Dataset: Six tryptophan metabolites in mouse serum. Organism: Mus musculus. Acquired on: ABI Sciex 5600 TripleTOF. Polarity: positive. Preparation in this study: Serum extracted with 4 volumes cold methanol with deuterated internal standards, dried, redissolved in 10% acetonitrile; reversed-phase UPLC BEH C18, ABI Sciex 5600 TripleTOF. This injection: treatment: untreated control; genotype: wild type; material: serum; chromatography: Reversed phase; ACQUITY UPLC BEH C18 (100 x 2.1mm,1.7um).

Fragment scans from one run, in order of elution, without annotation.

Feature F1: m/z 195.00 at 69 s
mz <- c(83.064, 91.057, 95.059, 109.059, 122.072, 124.086, 136.041, 163.078, 168.078, 194.999)
intensity <- c(16, 16, 100, 24, 32, 84, 20, 15, 30, 16)

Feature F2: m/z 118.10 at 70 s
mz <- c(58.065, 59.073, 72.081)
intensity <- c(100, 23, 3)

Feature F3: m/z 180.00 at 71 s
mz <- c(56.052)
intensity <- c(100)

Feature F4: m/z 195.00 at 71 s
mz <- c(95.057, 119.005)
intensity <- c(34, 100)

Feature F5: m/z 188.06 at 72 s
mz <- c(55.016, 188.059)
intensity <- c(18, 100)

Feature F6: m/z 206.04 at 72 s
mz <- c(73.024)
intensity <- c(100)

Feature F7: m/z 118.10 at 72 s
mz <- c(58.065, 59.073, 72.081)
intensity <- c(100, 23, 2)

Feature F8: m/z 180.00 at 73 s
mz <- c(108.080)
intensity <- c(100)

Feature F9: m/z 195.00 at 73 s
mz <- c(85.024, 119.007, 136.043, 177.008)
intensity <- c(66, 100, 30, 54)

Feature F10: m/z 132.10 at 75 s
mz <- c(57.042, 58.064, 59.074, 68.047, 72.054, 86.056, 87.051, 90.054, 90.902, 132.099)
intensity <- c(5, 25, 9, 10, 11, 5, 10, 100, 23, 16)

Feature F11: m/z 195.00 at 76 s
mz <- c(56.961, 79.020, 95.062, 98.974, 108.055)
intensity <- c(29, 51, 19, 77, 100)

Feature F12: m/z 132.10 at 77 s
mz <- c(58.067, 68.047, 84.080, 86.052, 86.062, 86.072, 86.089, 87.052, 90.053, 90.903)
intensity <- c(6, 10, 34, 8, 10, 8, 10, 10, 100, 27)
